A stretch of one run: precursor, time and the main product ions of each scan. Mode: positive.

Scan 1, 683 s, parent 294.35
>50%: 202.06, 221.23 | 15-50%: 73.58, 196.66, 201.98, 294.33 | 4-15%: 196.58, 196.61, 196.74, 202.14

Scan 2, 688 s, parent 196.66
>50%: 196.66 | 15-50%: 55.31, 73.58, 73.59, 83.01, 87.41, 196.58, 196.61, 196.71, 196.74

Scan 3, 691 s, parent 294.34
>50%: 202.06, 221.24 | 15-50%: 196.66, 202.14, 294.33 | 4-15%: 73.58, 196.58, 196.61, 196.74, 201.98

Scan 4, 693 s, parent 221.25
>50%: 202.06, 221.25 | 15-50%: 196.66, 202.14 | 4-15%: 73.59, 87.41, 196.58, 196.61, 196.74, 201.98

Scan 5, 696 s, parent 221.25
>50%: 202.06, 221.25 | 15-50%: 196.66 | 4-15%: 73.58, 83.01, 87.41, 196.61, 196.74 | <4%: 182.08, 183.55

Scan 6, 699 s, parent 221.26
>50%: 202.06, 221.26 | 15-50%: 196.66, 201.98, 202.15 | 4-15%: 73.58, 73.59, 196.58, 196.61, 196.74

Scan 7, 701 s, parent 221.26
>50%: 202.06, 221.26 | 15-50%: 196.66 | 4-15%: 73.58, 83.01, 87.40, 183.54, 196.58, 196.74 | <4%: 88.75

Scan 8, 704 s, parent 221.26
>50%: 202.06, 221.26 | 15-50%: 196.66, 201.97, 202.14 | 4-15%: 73.57, 73.57, 196.58, 196.61, 196.74

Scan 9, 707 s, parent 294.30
>50%: 202.06, 221.26 | 15-50%: 196.66, 201.98, 294.30 | 4-15%: 73.57, 87.41, 196.58, 196.74, 202.14

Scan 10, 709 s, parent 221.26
>50%: 202.06, 221.27 | 15-50%: 196.65, 201.98, 202.14 | 4-15%: 73.59, 87.40, 196.57, 196.61, 196.73

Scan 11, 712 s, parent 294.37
>50%: 202.06, 221.26 | 15-50%: 196.66, 294.38 | 4-15%: 73.60, 83.01, 87.40, 196.58, 196.74 | <4%: 183.43

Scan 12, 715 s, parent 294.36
>50%: 202.06, 221.26 | 15-50%: 73.59, 196.66, 294.37 | 4-15%: 83.01, 87.38, 87.40, 196.58, 196.74

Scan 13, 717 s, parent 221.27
>50%: 202.06, 221.27 | 15-50%: 196.66 | 4-15%: 73.58, 83.01, 87.40, 196.74 | <4%: 107.48, 183.28, 192.11

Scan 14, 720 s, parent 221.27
>50%: 202.06, 221.26 | 15-50%: 196.66, 201.98, 202.14 | 4-15%: 73.58, 196.58, 196.61, 196.74, 202.04

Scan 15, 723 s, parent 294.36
>50%: 202.06, 221.26 | 15-50%: 196.65, 294.36 | 4-15%: 83.01, 87.40, 196.57, 196.73 | <4%: 98.07, 180.92

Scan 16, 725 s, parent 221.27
>50%: 202.06, 221.27 | 15-50%: 196.66, 202.14 | 4-15%: 73.59, 83.01, 196.58, 196.61, 196.74, 201.97

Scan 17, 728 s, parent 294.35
>50%: 202.06, 221.28 | 15-50%: 196.66, 294.33 | 4-15%: 73.58, 83.01, 87.40, 196.58, 196.74, 294.42

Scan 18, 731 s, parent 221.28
>50%: 202.05, 221.27 | 15-50%: 73.58, 196.66, 202.14 | 4-15%: 87.40, 196.58, 196.61, 196.74, 201.97

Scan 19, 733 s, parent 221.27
>50%: 202.05, 221.27 | 15-50%: 73.58, 196.66, 201.97, 202.14 | 4-15%: 196.58, 196.61, 196.71, 196.74

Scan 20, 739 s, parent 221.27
>50%: 202.06, 221.27 | 15-50%: 196.66, 201.97, 202.14 | 4-15%: 73.58, 73.59, 196.58, 196.61, 196.74

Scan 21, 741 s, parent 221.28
>50%: 202.05, 221.28 | 15-50%: 196.66 | 4-15%: 73.58, 83.01, 87.40, 196.58, 196.74 | <4%: 109.99, 116.76

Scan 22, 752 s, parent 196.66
>50%: 55.32, 73.58, 196.66 | 15-50%: 73.57, 87.40, 196.58, 196.61, 196.64, 196.71, 196.74

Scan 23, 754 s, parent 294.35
>50%: 202.06, 221.27, 294.36 | 15-50%: 73.59, 196.66, 201.97, 202.14 | 4-15%: 87.40, 196.58, 196.74

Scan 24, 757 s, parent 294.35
>50%: 202.05, 221.27 | 15-50%: 196.65, 202.14, 294.35 | 4-15%: 73.59, 83.01, 87.40, 196.57, 196.73

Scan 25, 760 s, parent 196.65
>50%: 55.32, 196.65 | 15-50%: 73.59, 83.01, 87.40, 196.57, 196.73 | 4-15%: 53.99, 144.85, 150.36

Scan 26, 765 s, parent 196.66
>50%: 55.32, 196.66 | 15-50%: 73.59, 83.01, 87.40, 196.61, 196.74 | 4-15%: 66.32, 183.12, 183.55

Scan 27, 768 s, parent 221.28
>50%: 202.06, 221.28 | 15-50%: 73.59, 196.66 | 4-15%: 83.01, 87.40, 196.61, 196.71 | <4%: 73.58, 89.92

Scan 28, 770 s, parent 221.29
>50%: 202.06, 221.29 | 15-50%: 196.66 | 4-15%: 73.58, 83.01, 87.40, 183.55, 196.58, 196.74 | <4%: 185.63

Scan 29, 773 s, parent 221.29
>50%: 202.06, 221.29 | 15-50%: 196.66, 201.97, 202.14 | 4-15%: 73.59, 87.40, 196.58, 196.61, 196.74

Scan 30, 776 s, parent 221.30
>50%: 202.06, 221.30 | 15-50%: 196.66 | 4-15%: 73.58, 83.01, 87.40, 196.58, 196.74 | <4%: 123.38, 183.55

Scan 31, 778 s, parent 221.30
>50%: 202.06, 221.30 | 15-50%: 73.59, 196.66, 202.14 | 4-15%: 83.01, 87.40, 196.58, 196.74 | <4%: 87.38

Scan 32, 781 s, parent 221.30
>50%: 202.06, 221.30 | 15-50%: 196.65, 201.97, 202.14 | 4-15%: 73.58, 73.58, 196.57, 196.60, 196.73

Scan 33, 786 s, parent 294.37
>50%: 202.06, 221.30 | 15-50%: 196.65, 201.97, 202.14, 294.37 | 4-15%: 73.59, 196.57, 196.73, 294.40

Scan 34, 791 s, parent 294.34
>50%: 202.05, 221.30 | 15-50%: 196.65, 294.35 | 4-15%: 73.59, 83.01, 87.40, 196.61, 196.74 | <4%: 183.51

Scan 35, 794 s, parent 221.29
>50%: 202.06, 221.30 | 15-50%: 196.65, 201.97 | 4-15%: 73.58, 83.01, 87.40, 196.73, 202.14 | <4%: 67.42

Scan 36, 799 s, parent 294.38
>50%: 202.05, 221.30 | 15-50%: 196.65, 201.97, 202.14, 294.35 | 4-15%: 73.59, 196.57, 196.73, 294.38

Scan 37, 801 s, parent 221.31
>50%: 202.05, 221.31 | 15-50%: 196.65 | 4-15%: 73.58, 83.01, 87.40, 196.57, 196.73 | <4%: 98.52, 131.89

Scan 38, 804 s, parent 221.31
>50%: 202.06, 221.31 | 15-50%: 196.65, 201.97 | 4-15%: 73.59, 83.01, 87.40, 183.48, 196.57, 196.73

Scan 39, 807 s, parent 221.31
>50%: 202.06, 221.31 | 15-50%: 196.65 | 4-15%: 73.60, 83.01, 87.40, 196.57, 196.73 | <4%: 86.89, 175.86

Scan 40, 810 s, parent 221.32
>50%: 202.06, 221.32 | 15-50%: 73.60, 196.65, 201.98, 202.14 | 4-15%: 87.40, 196.57, 196.60, 196.73

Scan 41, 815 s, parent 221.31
>50%: 202.06, 221.31 | 15-50%: 73.59, 196.65 | 4-15%: 83.01, 87.40, 196.60, 196.73 | <4%: 56.77, 80.56

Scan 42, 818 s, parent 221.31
>50%: 202.06, 221.31 | 15-50%: 73.59, 196.65, 201.97 | 4-15%: 87.40, 196.57, 196.60, 196.73, 202.14

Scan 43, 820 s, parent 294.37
>50%: 202.06, 221.32 | 15-50%: 73.59, 196.65, 201.97, 202.14, 294.38 | 4-15%: 196.57, 196.60, 196.73

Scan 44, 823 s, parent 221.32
>50%: 202.06, 221.33 | 15-50%: 196.65 | 4-15%: 73.59, 83.01, 87.40, 196.57, 196.73 | <4%: 94.38, 183.45

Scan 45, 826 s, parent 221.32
>50%: 202.06, 221.32 | 15-50%: 196.65, 201.97, 202.14 | 4-15%: 73.59, 73.59, 196.57, 196.70, 196.73

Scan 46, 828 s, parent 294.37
>50%: 202.06, 221.33, 294.38 | 15-50%: 73.59, 196.65 | 4-15%: 83.01, 87.40, 196.57, 196.73 | <4%: 168.62

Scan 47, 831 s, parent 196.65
>50%: 196.64 | 15-50%: 55.33, 73.59, 83.02, 87.40, 196.56, 196.72 | 4-15%: 87.42, 110.80, 183.44

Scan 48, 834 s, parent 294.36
>50%: 202.05, 221.32 | 15-50%: 196.64, 201.97, 294.36 | 4-15%: 73.59, 83.01, 87.40, 196.56, 196.72

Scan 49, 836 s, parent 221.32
>50%: 202.06, 221.32 | 15-50%: 73.59, 196.65, 201.97, 202.14 | 4-15%: 83.01, 87.40, 196.57, 196.73

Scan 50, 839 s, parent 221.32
>50%: 202.05, 221.32 | 15-50%: 196.64, 201.97 | 4-15%: 73.59, 73.59, 196.56, 196.59, 196.72, 202.14

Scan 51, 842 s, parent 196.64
>50%: 55.33, 73.57, 196.64 | 15-50%: 87.40, 196.56, 196.60, 196.69, 196.72 | 4-15%: 83.01, 196.52

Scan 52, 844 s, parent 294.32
>50%: 202.06, 221.32 | 15-50%: 73.59, 196.65, 201.97, 294.36 | 4-15%: 87.40, 196.57, 196.73, 202.14

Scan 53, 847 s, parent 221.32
>50%: 202.05, 221.30 | 15-50%: 73.58, 196.65, 201.97 | 4-15%: 87.40, 196.57, 196.60, 196.73, 202.14

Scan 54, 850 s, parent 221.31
>50%: 202.05, 221.30 | 15-50%: 196.65 | 4-15%: 73.58, 87.40, 196.57, 196.60, 196.73, 201.97, 202.14

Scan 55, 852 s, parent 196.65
>50%: 196.65 | 15-50%: 55.33, 73.59, 73.59, 83.01, 87.40, 196.57, 196.60, 196.73 | 4-15%: 196.70

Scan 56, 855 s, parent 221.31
>50%: 202.06, 221.31 | 15-50%: 73.58, 196.65 | 4-15%: 83.01, 87.40, 196.57, 196.73 | <4%: 177.68, 183.46

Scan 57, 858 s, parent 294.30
>50%: 202.06, 221.31 | 15-50%: 196.65, 201.98, 294.33 | 4-15%: 83.00, 87.40, 196.57, 196.73 | <4%: 87.38

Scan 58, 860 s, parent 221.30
>50%: 202.06, 221.30 | 15-50%: 196.65, 201.97, 202.14 | 4-15%: 73.59, 73.59, 196.57, 196.60, 196.73

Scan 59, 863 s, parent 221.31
>50%: 202.06, 221.31 | 15-50%: 73.60, 196.65, 201.97, 202.14 | 4-15%: 87.40, 196.57, 196.60, 196.73

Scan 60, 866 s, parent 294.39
>50%: 202.06, 221.31 | 15-50%: 73.60, 196.65, 294.38 | 4-15%: 83.01, 87.40, 196.57, 196.73 | <4%: 196.52

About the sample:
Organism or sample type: Streptomyces sp.
Study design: Mass spectrometry data of legonoxamine A, a hydroxamate siderophore from Streptomyces sp. MA37, deposited for GNPS.
This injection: material: legonoxamine A (hydroxamate siderophore); method: HR-ESI-MS; strain: MA37
Project: Legonoxamine A siderophore
Keywords: siderophore
